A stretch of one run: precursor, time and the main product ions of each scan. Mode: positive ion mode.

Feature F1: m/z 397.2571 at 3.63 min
m/z;I(rel)
397.2573;999
379.2466;73
345.2067;172
335.2563;78
327.1961;85
272.1285;118
251.1799;80
175.1489;88
166.0871;54
159.1171;81
145.1016;75
133.1018;69
133.0652;54
131.0858;79
126.0918;100
123.1173;60
121.1016;91
119.0862;100
109.1017;64
109.0653;62
107.0859;124
105.0703;71
99.0807;76
97.0651;66
95.0858;156
95.0494;83
93.0701;110
91.0545;77
85.0650;69
83.0858;86
81.0702;148
79.0545;54
72.0813;93
71.0496;55
67.0547;58
55.0549;63

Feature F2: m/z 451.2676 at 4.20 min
m/z;I(rel)
451.2674;999
393.2614;55
391.2465;94
381.3159;57
349.2361;115
277.2167;51
203.1438;60
197.1329;71
185.1329;75
171.1174;73
161.1329;108
159.1172;105
157.1013;82
149.0968;57
147.1172;78
145.1017;107
137.0967;54
135.1175;106
133.1016;92
131.0862;78
121.1016;110
121.0324;65
120.0445;58
119.0860;85
109.1015;127
107.0858;93
99.0806;91
95.0857;174
93.0702;144
91.8886;61
85.0651;103
83.0495;54
81.0703;182
70.0656;56
69.0703;87
67.0547;92

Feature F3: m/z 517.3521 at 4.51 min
m/z;I(rel)
517.3522;999
500.3075;64
482.7670;77
447.9372;60
413.0643;67
401.9423;71
383.2813;60
295.1021;59
239.1792;67
197.1319;76
182.9448;54
151.1124;63
137.0964;59
127.0449;57
121.1477;56
109.1017;104
107.0858;111
95.0858;109
93.0701;85
86.0965;61
81.0702;164
79.0545;62
77.0293;56
69.0704;96
67.0547;71
62.8875;44

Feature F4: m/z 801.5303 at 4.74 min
m/z;I(rel)
749.1044;47
677.6585;47
414.2700;205
413.2671;999
412.2542;258
411.2514;800
395.0501;45
362.3669;43
129.9072;42
106.9686;51
103.0331;34
91.8885;59
80.0135;39
52.0099;31

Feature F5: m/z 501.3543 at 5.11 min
m/z;I(rel)
501.3549;999
491.2509;49
485.3622;88
430.8457;47
337.2722;56
335.2573;76
318.3281;48
279.8297;51
237.1491;67
168.9662;40
139.9406;42
109.1015;75
107.0857;49
102.1267;42
96.0034;39
95.0858;54
93.0700;52
83.0860;60
81.0702;98
71.0859;45
57.9881;41
55.0548;47
52.9816;32

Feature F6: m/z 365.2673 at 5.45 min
m/z;I(rel)
365.2673;999
347.2585;80
343.1578;79
218.0147;42
195.1023;52
177.1283;50
161.1328;85
161.0973;42
147.1176;52
135.1175;65
123.0808;49
121.1019;85
119.0859;110
114.0489;44
109.1016;74
109.0651;44
107.0857;66
107.0494;68
106.0898;42
105.0701;61
95.0859;134
93.0700;97
91.9544;43
91.8882;98
81.0702;108
69.0704;64
67.0547;103
63.0047;36
57.0704;38

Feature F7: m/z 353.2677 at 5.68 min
m/z;I(rel)
353.2670;999
336.2621;40
335.2587;142
318.2522;46
317.2483;124
289.2530;38
230.1409;18
209.1906;26
177.1279;15
175.1488;20
165.1280;127
163.1484;13
161.1331;22
159.1176;14
149.0965;13
147.1174;29
145.1013;16
135.1173;17
133.1017;39
121.1016;35
119.0859;31
109.1016;39
109.0651;37
107.0857;25
105.0703;19
99.0807;32
97.1014;15
95.0858;44
93.0702;25
90.9769;14
83.0859;20
81.0702;55
71.0860;47
69.0703;32
67.0547;30
55.0548;13

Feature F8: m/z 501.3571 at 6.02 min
m/z;I(rel)
501.3568;999
377.9494;18
325.9257;16
277.2168;32
215.0055;15
177.1283;19
173.8211;14
135.1173;16
133.1017;18
121.0606;14
119.9345;14
119.0862;16
109.1016;21
107.0860;20
97.1014;17
97.0764;12
95.0857;33
93.0701;28
91.0546;13
87.9306;12
83.0858;16
81.0702;20
79.0547;14
78.9294;12
67.0547;14
57.0705;18

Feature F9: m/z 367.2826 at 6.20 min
m/z;I(rel)
367.2827;999
352.2499;21
348.3263;26
326.1862;20
321.9861;21
262.8551;21
242.1244;24
163.1485;29
153.1992;24
127.1012;23
123.0807;27
121.1019;58
115.9497;19
109.1017;42
97.1015;30
95.0856;52
93.0702;26
91.8884;48
86.0967;34
83.0859;26
81.0702;62
79.9551;23
79.0546;46
69.8994;19
69.0703;35
67.0547;28

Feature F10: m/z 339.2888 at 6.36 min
m/z;I(rel)
339.2877;547
321.2796;131
273.1803;148
263.2376;49
247.2430;118
147.1175;59
135.1175;105
133.1017;76
131.0861;56
123.1174;129
121.1017;261
119.0860;74
114.0636;102
113.0601;999
111.1171;55
109.1016;252
107.0860;87
105.0702;51
97.1015;204
95.0858;410
95.0494;195
93.0702;151
91.0544;54
90.9770;44
87.0444;165
85.0287;335
83.0858;268
81.0702;489
79.0546;68
76.0397;157
71.0496;88
69.0704;271
67.0547;322
57.0705;77
57.0341;54
55.0549;107

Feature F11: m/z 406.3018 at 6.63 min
m/z;I(rel)
406.3023;999
397.2513;70
365.2657;77
325.6725;63
324.0173;68
195.1235;63
194.7930;57
191.9657;59
149.0237;125
142.9251;62
133.0870;57
119.0859;63
111.1013;54
109.1019;55
97.0949;50
97.0649;67
96.8703;49
91.8890;77
89.0600;108
72.0811;52
71.0859;82
69.0703;78

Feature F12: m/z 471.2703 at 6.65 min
m/z;I(rel)
405.2900;28
404.2862;279
403.2827;999
200.9531;97
125.0213;26
90.9769;83
64.9779;119

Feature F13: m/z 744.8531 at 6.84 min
m/z;I(rel)
733.6578;38
550.6848;34
436.7141;30
404.9151;46
336.9283;205
336.2676;33
269.8427;31
243.2312;39
226.9527;57
222.2137;30
200.9532;999
174.9790;28
158.9645;57
157.8447;31
142.1005;29
140.9694;29
133.0861;31
113.0818;26
106.9323;30
95.8858;27
64.9779;555
63.9656;27
50.0577;24

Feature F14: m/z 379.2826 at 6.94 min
m/z;I(rel)
379.2829;999
343.0302;31
327.8066;36
275.3386;31
231.9287;32
135.1174;30
99.0553;28
95.0857;60
91.8871;30
90.9770;36
89.0599;36
71.0859;28
69.0703;29
62.0606;85
57.0705;37

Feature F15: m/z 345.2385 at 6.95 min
m/z;I(rel)
345.2381;999
311.1251;39
286.0475;44
281.7801;39
263.2733;45
135.1171;76
121.1013;58
112.0761;61
109.1014;56
107.9888;46
95.0857;88
86.0967;44
81.0702;82
77.9383;36
69.0703;58
67.0548;112
64.9780;53
57.0704;37
55.9647;33

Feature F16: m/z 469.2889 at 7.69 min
m/z;I(rel)
443.7887;38
428.3201;61
403.3055;50
402.3045;232
401.3010;999
309.3778;37
300.1197;40
271.9598;41
221.8748;38
194.8585;38
158.9641;43
91.8882;115
90.9769;63
52.0341;27

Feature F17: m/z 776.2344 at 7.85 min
m/z;I(rel)
575.7001;62
567.0480;62
566.9999;78
479.3130;63
429.0895;157
371.1017;214
360.0308;128
359.0294;324
357.0675;76
356.0707;252
355.0707;721
341.0185;149
300.0627;160
299.0622;854
286.0103;97
285.0103;654
281.0518;191
268.9789;117
239.0951;81
225.0439;353
223.0643;356
214.1555;61
168.0800;53
167.0559;216
149.0453;399
112.9954;60
92.0572;72
91.8876;100
91.0575;893
87.0274;57
86.0848;48
73.0472;999
59.0498;49
57.0804;46
51.9012;43

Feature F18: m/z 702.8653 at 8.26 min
m/z;I(rel)
362.9272;106
294.9394;41
227.9554;33
226.9521;999
158.9645;506
90.9769;500

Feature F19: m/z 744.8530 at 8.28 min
m/z;I(rel)
404.9152;44
336.9278;227
226.9519;78
201.9565;29
200.9532;999
158.9645;63
90.9769;100
64.9779;600

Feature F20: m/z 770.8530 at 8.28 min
m/z;I(rel)
430.9133;40
362.9270;141
294.9399;31
227.9558;53
226.9521;999
158.9645;579
90.9769;509

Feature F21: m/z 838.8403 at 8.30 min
m/z;I(rel)
430.9139;45
362.9272;113
294.9395;22
227.9555;42
226.9520;999
158.9645;571
90.9768;386

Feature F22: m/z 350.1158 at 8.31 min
m/z;I(rel)
311.0871;169
310.0934;66
309.0891;430
270.0606;312
269.0663;119
268.0624;999
229.0342;22
229.0156;44
227.0359;52
210.0093;30
90.9769;27

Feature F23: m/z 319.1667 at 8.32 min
m/z;I(rel)
319.1673;999
299.0605;12
278.1414;19
271.3204;14
255.0255;11
250.9167;15
237.1138;21
222.9219;14
213.1139;14
188.0316;13
184.8896;78
166.9614;13
107.0861;12
95.0460;13
91.8889;45
91.1044;10
90.9768;89
82.1175;11
64.9779;130
62.9440;12
52.9419;9

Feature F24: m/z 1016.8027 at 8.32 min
m/z;I(rel)
687.6263;69
652.9391;56
626.8518;55
536.4455;71
502.2439;64
336.9277;147
256.7407;60
250.8266;56
228.1746;54
226.9524;199
200.9530;999
158.9646;210
124.8829;49
110.1270;52
90.9769;189
64.9779;432

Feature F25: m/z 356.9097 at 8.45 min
m/z;I(rel)
288.9228;271
220.9460;89
220.9352;590
168.9201;112
152.9594;32
133.8651;27
133.0867;33
116.1275;26
90.9769;999
64.9779;124
53.0456;28

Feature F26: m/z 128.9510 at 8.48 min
m/z;I(rel)
113.9641;677
112.9671;28
111.9687;49
96.0095;49
88.9528;22
87.0043;999
86.0067;65
84.0811;48
84.0447;57
82.0655;21
77.9991;379
77.0015;30

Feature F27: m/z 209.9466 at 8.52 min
m/z;I(rel)
192.1033;132
191.1078;50
187.9178;69
181.0977;84
151.0397;131
146.0305;303
144.9837;69
128.0199;143
90.9771;158
88.9270;59
84.9602;219
81.0158;61
76.0198;46
70.0658;132
64.9780;999
64.0163;520
60.0814;44
58.0657;43

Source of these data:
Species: Homo sapiens
Acquired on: Q Exactive
This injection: treatment: omnivore diet; extract: methanol-water (1:1); material form: lyophilized; method: Q Exactive, C18 reverse phase, positive mode; material: feces
Title: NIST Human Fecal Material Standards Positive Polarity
